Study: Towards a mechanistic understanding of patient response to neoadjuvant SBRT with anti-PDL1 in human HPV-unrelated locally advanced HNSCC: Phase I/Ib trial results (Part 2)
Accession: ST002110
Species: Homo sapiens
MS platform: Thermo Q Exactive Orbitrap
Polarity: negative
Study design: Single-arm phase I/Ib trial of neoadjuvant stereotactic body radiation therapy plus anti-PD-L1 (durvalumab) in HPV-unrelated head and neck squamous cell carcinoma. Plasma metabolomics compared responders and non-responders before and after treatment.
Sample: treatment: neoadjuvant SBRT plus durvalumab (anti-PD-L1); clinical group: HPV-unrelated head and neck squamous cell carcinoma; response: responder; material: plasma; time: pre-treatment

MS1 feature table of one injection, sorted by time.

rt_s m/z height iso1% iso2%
22 124.003 4.6e3 - -
22 290.934 4.5e3 - -
23 144.019 7.5e3 - -
23 141.019 5.3e3 - -
23 148.014 5.2e3 - -
23 133.998 4.1e3 - -
23 188.887 5.3e3 - -
23 177.859 4.8e3 - -
25 148.938 7.1e3 - -
25 236.971 5.3e3 - -
25 220.960 1.3e4 - -
25 231.123 4.5e3 - -
26 203.092 5.9e3 - -
26 125.059 5.0e3 - -
26 91.930 3.3e4 - -
26 163.951 3.1e4 - -
26 207.941 2.4e4 - -
26 118.926 1.6e4 - -
26 243.909 1.5e4 - -
26 138.889 7.5e3 - -
26 172.940 7.2e3 - -
26 183.897 6.8e3 - -
26 176.951 6.7e3 - -
26 123.008 6.6e3 - -
26 121.941 6.3e3 - -
26 272.899 5.7e3 - -
26 127.872 5.5e3 - -
26 76.011 5.4e3 - -
26 177.041 5.4e3 - -
26 112.050 5.3e3 - -
26 155.865 5.3e3 - -
26 88.039 5.2e3 - -
26 91.920 5.1e3 - -
26 238.870 5.0e3 - -
26 178.858 4.8e3 - -
26 89.034 4.5e3 - -
26 144.029 4.4e3 - -
27 193.926 5.3e4 - -
27 235.973 8.8e3 - -
27 200.880 6.6e3 - -
27 124.954 5.7e3 - -
27 183.102 5.5e3 - -
27 116.042 5.0e3 - -
27 123.038 4.9e3 - -
27 187.888 4.9e3 - -
27 176.970 4.8e3 - -
27 171.040 4.7e3 - -
27 126.864 4.5e3 - -
27 147.920 1.6e4 - -
27 128.009 5.0e3 - -
27 112.026 4.7e3 - -
28 139.907 5.8e3 - -
28 151.014 5.4e3 - -
28 145.024 5.1e3 - -
28 151.025 4.8e3 - -
28 101.974 4.3e3 - -
28 216.900 5.6e3 - -
28 132.943 4.5e3 - -
29 146.922 8.4e4 - -
29 196.921 5.5e3 - -
29 188.887 5.4e3 - -
29 134.071 5.1e3 - -
29 162.954 4.8e3 - -
29 150.001 4.6e3 - -
29 234.975 1.3e4 - -
30 131.035 1.3e4 - -
30 102.001 6.6e3 - -
30 79.016 6.5e3 - -
30 83.995 6.2e3 - -
30 106.003 5.4e3 - -
30 93.019 5.1e3 - -
30 145.014 5.5e3 - -
31 148.014 5.1e3 - -
31 149.936 8.6e4 - -
31 148.918 3.1e4 - -
31 167.833 5.4e3 - -
31 126.038 4.0e3 - -
32 194.923 2.3e4 - -
32 260.916 7.1e3 - -
32 90.922 6.9e3 - -
32 108.044 4.9e3 - -
33 460.924 4.6e4 - -
33 463.922 3.8e4 - -
33 92.928 2.1e4 - -
33 460.948 8.3e4 - -
33 230.459 5.8e4 - -
33 461.946 4.2e4 - -
33 89.924 1.4e4 - -
33 294.993 1.3e5 - -
33 259.007 7.3e4 - -
33 494.886 4.7e4 - -
34 441.965 1.3e5 - -
34 218.015 1.2e5 - -
34 688.907 6.4e4 - -
34 880.936 1.5e5 - -
35 303.952 1.5e5 - -
35 145.941 1.1e5 - -
35 878.938 8.7e4 - -
35 872.925 7.0e4 - -
35 634.987 2.0e5 - -
35 229.453 2.0e5 - -
35 116.948 1.9e5 - -
35 680.896 1.6e5 - -
35 652.975 1.5e5 - -
35 129.054 1.2e5 - -
35 130.964 1.2e5 - -
35 161.936 1.1e5 - -
35 649.966 1.1e5 51 -
35 653.974 1.0e5 - -
35 355.892 1.0e5 - -
35 88.953 9.8e4 - -
35 103.919 9.4e4 - -
35 686.909 8.7e4 - -
35 687.911 6.4e4 - -
35 877.935 6.3e4 - -
35 538.930 2.2e5 - -
35 289.936 1.5e5 - -
35 685.904 6.9e4 - -
36 160.938 1.2e5 - -
36 341.898 2.0e5 - -
36 103.038 1.3e5 - -
36 95.506 1.3e5 - -
36 104.927 8.9e4 - -
36 156.958 1.6e5 - -
36 67.017 1.2e5 - -
37 88.986 1.1e5 - -
37 143.950 1.7e5 - -
37 442.960 1.6e5 - -
38 98.972 1.8e5 - -
38 149.044 2.0e5 - -
38 168.027 1.9e5 - -
38 187.876 1.1e5 - -
39 111.019 1.6e5 - -
39 108.019 9.8e4 - -
39 325.015 2.3e5 - -
39 136.050 2.2e5 - -
39 161.993 2.1e5 - -
39 84.008 1.9e5 - -
39 110.023 1.8e5 - -
39 244.915 1.8e5 - -
39 107.024 1.6e5 - -
39 125.034 1.4e5 - -
39 364.877 1.3e5 - -
39 116.034 1.3e5 - -
39 172.940 1.2e5 - -
39 72.992 1.1e5 - -
39 148.051 1.1e5 - -
39 210.038 2.1e5 - -
39 254.944 2.0e5 - -
39 433.031 1.7e5 - -
39 131.045 1.7e5 - -
39 500.935 1.6e5 - -
39 260.980 1.5e5 - -
39 234.983 1.2e5 - -
39 96.008 1.1e5 - -
40 322.932 2.2e5 - -
40 470.925 2.2e5 - -
40 213.037 2.2e5 - -
40 172.022 2.1e5 - -
40 129.018 2.1e5 - -
40 130.050 2.0e5 - -
40 350.962 1.6e5 - -
40 384.974 1.4e5 - -
40 308.916 1.2e5 - -
40 514.951 1.2e5 - -
40 134.035 9.4e4 - -
40 137.034 9.3e4 - -
40 73.028 8.3e4 - -
40 146.081 8.3e4 - -
40 362.992 1.7e5 - -
40 222.049 1.4e5 - -
41 241.084 2.2e5 - -
41 242.101 1.9e5 - -
41 696.723 1.9e5 - -
41 650.775 1.8e5 - -
41 476.837 1.7e5 - -
41 554.853 1.4e5 - -
41 738.708 1.4e5 - -
41 718.706 1.3e5 - -
41 246.074 1.1e5 - -
41 224.062 2.2e5 - -
41 183.027 2.1e5 - -
41 283.068 2.1e5 - -
41 455.809 1.9e5 - -
41 152.022 1.9e5 - -
41 648.739 1.7e5 - -
41 296.135 1.2e5 - -
41 87.044 9.5e4 - -
41 710.739 8.6e4 - -
42 266.062 1.3e5 - -
42 732.721 8.7e4 - -
42 252.046 6.3e4 - -
42 880.753 5.5e4 - -
42 100.039 5.2e4 - -
42 334.050 9.6e4 - -
42 830.741 9.5e4 - -
42 158.014 4.5e4 - -
43 455.013 2.2e5 - -
43 590.988 2.2e5 13 -
43 295.005 1.7e5 - -
